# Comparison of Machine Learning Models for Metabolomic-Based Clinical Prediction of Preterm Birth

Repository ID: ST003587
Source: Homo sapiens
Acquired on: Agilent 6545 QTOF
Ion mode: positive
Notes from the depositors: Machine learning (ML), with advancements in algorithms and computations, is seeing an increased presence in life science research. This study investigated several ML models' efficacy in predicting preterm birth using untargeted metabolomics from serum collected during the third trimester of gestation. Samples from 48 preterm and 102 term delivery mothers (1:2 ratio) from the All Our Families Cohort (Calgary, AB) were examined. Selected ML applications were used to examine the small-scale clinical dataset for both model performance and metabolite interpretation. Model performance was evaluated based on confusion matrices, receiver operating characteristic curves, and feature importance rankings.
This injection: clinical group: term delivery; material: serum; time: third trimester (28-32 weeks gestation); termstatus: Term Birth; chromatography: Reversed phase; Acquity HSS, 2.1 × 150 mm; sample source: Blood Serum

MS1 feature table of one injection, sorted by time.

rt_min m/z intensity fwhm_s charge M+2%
7.75 397.182 1.1e3 5 - -
7.75 162.127 8.5e2 4 - -
7.75 289.200 8.0e2 4 - -
7.76 180.101 8.4e2 3 - -
7.77 441.208 1.1e3 3 - -
7.78 483.255 3.7e3 11 1 -
7.78 302.268 2.6e3 4 - -
7.78 316.187 7.0e2 4 - -
7.78 323.181 6.1e2 14 - -
7.79 363.213 8.9e2 5 - -
7.80 128.951 1.5e3 128 - -
7.80 437.177 9.6e2 3 - -
7.81 288.289 7.0e2 3 - -
7.81 263.161 3.2e3 7 - -
7.81 172.169 1.6e3 4 - -
7.82 235.130 1.3e3 12 - -
7.82 281.171 1.9e3 10 - -
7.82 242.284 9.1e2 3 - -
7.83 313.161 7.9e2 4 - -
7.83 405.187 4.0e3 3 1 -
7.83 132.004 1.6e3 86 - -
7.83 61.007 1.1e3 25 - -
7.83 391.207 7.7e2 6 - -
7.84 359.182 6.7e2 11 - -
7.84 250.114 6.7e2 11 - -
7.84 180.136 2.6e3 4 1 -
7.84 139.581 6.0e2 4 - -
7.85 251.125 3.4e3 4 1 -
7.85 209.114 1.2e3 9 - -
7.85 667.418 6.7e2 11 - -
7.85 119.067 6.4e2 4 - -
7.85 623.880 6.0e2 10 - -
7.86 253.177 3.5e3 4 1 -
7.86 393.187 1.4e3 4 1 -
7.86 369.225 6.0e2 9 - -
7.86 247.166 1.0e3 4 - -
7.86 109.101 6.7e2 6 - -
7.86 645.391 6.3e2 9 - -
7.87 142.976 1.4e3 128 - -
7.87 200.164 1.0e3 3 - -
7.88 623.390 1.2e3 11 - -
7.88 381.187 6.0e2 7 - -
7.88 304.284 3.9e3 3 1 -
7.88 89.507 2.0e3 93 - -
7.88 291.156 9.0e2 17 - -
7.89 223.063 1.1e3 4 - -
7.89 337.161 9.6e2 5 - -
7.89 557.840 1.2e3 8 2 -
7.89 601.365 1.2e3 9 2 -
7.89 293.135 9.2e2 7 - -
7.90 535.337 3.3e3 11 1 -
7.90 579.362 2.0e3 12 1 -
7.90 413.135 7.4e2 8 - -
7.91 322.200 1.3e3 3 - -
7.91 359.239 2.3e3 11 1 -
7.91 557.339 2.0e3 11 - -
7.91 579.853 1.0e3 10 - -
7.92 491.313 4.2e3 11 1 -
7.92 289.140 7.2e2 5 - -
7.92 583.253 2.7e3 3 1 -
7.92 513.313 2.6e3 11 2 -
7.92 295.151 1.9e3 4 - -
7.92 488.822 6.3e2 8 2 -
7.93 535.827 1.3e3 10 - -
7.93 605.235 6.5e2 4 - -
7.94 219.047 2.6e3 5 - -
7.94 302.999 2.2e3 4 - -
7.94 315.213 2.0e3 5 1 -
7.94 633.254 2.0e3 3 1 -
7.94 180.963 1.8e3 4 - -
7.94 328.151 1.7e3 4 1 -
7.94 150.513 1.1e3 4 - -
7.94 175.024 1.0e3 4 - -
7.94 236.073 6.3e2 5 - -
7.95 347.040 2.6e3 2 2 -
7.95 179.014 2.1e3 4 2 -
7.95 129.001 1.4e3 5 - -
7.95 459.068 1.4e3 4 - -
7.95 158.519 1.4e3 5 2 -
7.95 180.012 9.9e2 4 2 -
7.95 319.989 9.6e2 4 - -
7.95 345.203 7.7e2 16 - -
7.95 259.533 7.2e2 3 - -
7.95 239.020 6.9e2 3 - -
7.96 339.177 1.1e3 11 - -
7.96 150.016 2.7e3 4 - -
7.96 178.014 2.4e3 4 2 -
7.96 491.801 1.6e3 12 - -
7.96 171.027 8.9e2 5 - -
7.97 249.109 1.2e3 4 - -
7.97 447.775 1.3e3 10 - -
7.97 162.038 1.2e3 4 - -
7.98 303.156 4.5e3 4 1 -
7.98 469.287 2.8e3 11 2 -
7.98 292.188 8.5e2 4 - -
7.98 379.208 6.6e2 6 - -
7.98 458.295 7.6e2 11 - -
7.99 385.221 2.7e3 4 1 -
7.99 212.088 1.4e3 3 - -
7.99 440.274 6.7e2 4 - -
7.99 172.169 3.5e3 4 1 -
7.99 425.260 2.2e3 11 2 -
7.99 225.196 1.3e3 4 - -
7.99 480.308 7.0e2 9 - -
7.99 439.228 6.4e2 4 - -
8.00 301.252 8.3e2 4 - -
8.00 405.187 9.1e2 3 - -
8.01 286.273 2.3e3 4 1 -
8.02 255.158 1.5e3 3 - -
8.02 294.203 1.2e3 4 - -
8.02 273.145 1.1e3 5 - -
8.02 251.162 8.7e2 8 - -
8.02 403.749 7.3e2 9 - -
8.02 783.505 6.1e2 11 - -
8.02 205.119 1.3e3 4 - -
8.04 265.104 3.6e3 4 1 -
8.04 385.137 5.9e2 4 - -
8.04 186.956 1.1e3 85 - -
8.04 739.479 7.9e2 9 - -
8.05 247.130 1.9e3 5 - -
8.05 265.140 1.1e3 13 - -
8.05 81.520 9.2e2 28 - -
8.05 381.234 7.7e2 10 - -
8.06 249.145 2.2e3 11 - -
8.07 225.148 1.1e3 3 - -
8.07 498.289 6.1e2 13 - -
8.08 332.182 1.5e3 3 - -
8.08 223.130 8.2e2 6 - -
8.08 289.140 2.0e3 3 1 -
8.08 403.253 1.3e3 5 - -
8.08 209.153 9.3e2 5 - -
8.08 96.960 7.9e2 85 - -
8.09 353.192 1.3e3 5 - -
8.09 261.109 6.2e2 5 - -
8.09 358.293 6.2e2 3 - -
8.10 307.187 3.4e3 4 1 -
8.10 461.270 6.5e2 9 - -
8.10 391.208 9.1e2 4 - -
8.10 147.031 8.6e2 132 - -
8.10 695.453 5.9e2 12 - -
8.11 402.247 1.1e3 3 - -
8.12 385.221 3.2e3 3 1 -
8.12 178.123 2.6e3 4 - -
8.12 367.210 2.3e3 4 1 -
8.12 254.084 8.3e2 4 - -
8.12 212.088 2.8e3 4 2 -
8.12 232.601 1.3e3 4 - -
8.12 417.244 7.5e2 8 - -
8.13 281.135 1.1e3 4 - -
8.13 267.120 8.6e2 3 - -
8.13 359.182 7.4e2 18 - -
8.13 330.166 9.4e2 5 - -
8.13 160.957 6.8e2 40 - -
8.14 271.130 9.5e2 4 - -
8.14 347.218 7.0e2 6 - -
8.14 156.578 6.0e2 3 - -
8.16 286.273 3.4e3 4 1 -
8.16 233.114 2.4e3 5 - -
8.16 305.171 8.6e2 11 - -
8.17 337.161 7.9e2 5 - -
8.18 369.223 3.4e3 4 1 -
8.18 393.187 1.1e3 3 - -
8.18 325.161 9.3e2 11 - -
8.18 101.949 1.5e3 130 - -
8.18 307.150 1.3e3 10 - -
8.18 652.399 6.6e2 12 - -
8.19 299.182 4.4e3 4 1 -
8.19 285.065 1.3e3 4 - -
8.19 379.208 1.0e3 4 - -
8.19 383.173 7.8e2 3 - -
8.20 257.070 9.5e2 4 - -
8.20 224.095 9.2e2 3 - -
8.20 230.113 7.8e2 5 - -
8.20 373.218 7.2e2 5 - -
8.20 450.320 6.1e2 2 - -
8.20 302.304 1.9e3 4 1 -
8.20 219.135 1.4e3 4 - -
8.20 183.069 8.6e2 4 - -
8.21 179.142 1.7e3 4 - -
8.21 608.874 9.5e2 10 - -
8.21 472.301 9.1e2 3 1 -
8.21 347.266 6.8e2 3 - -
8.21 157.083 9.2e2 79 - -
8.21 353.156 8.8e2 4 - -
8.22 265.176 1.1e3 6 - -
8.22 439.193 6.3e2 3 - -
8.23 255.098 8.7e2 3 - -
8.23 234.154 5.8e2 4 - -
8.23 437.177 7.4e2 3 - -
8.23 215.104 6.1e2 3 - -
8.24 608.373 1.3e3 11 1 -
8.24 630.386 9.9e2 10 2 -
8.24 233.151 3.9e3 4 - -
8.24 309.129 3.0e3 4 1 -
8.24 240.120 1.8e3 5 - -
8.24 586.360 1.7e3 10 2 -
8.25 176.142 1.1e3 4 - -
8.25 213.148 6.4e2 9 - -
8.25 253.140 1.0e3 4 - -
8.25 343.208 9.9e2 4 - -
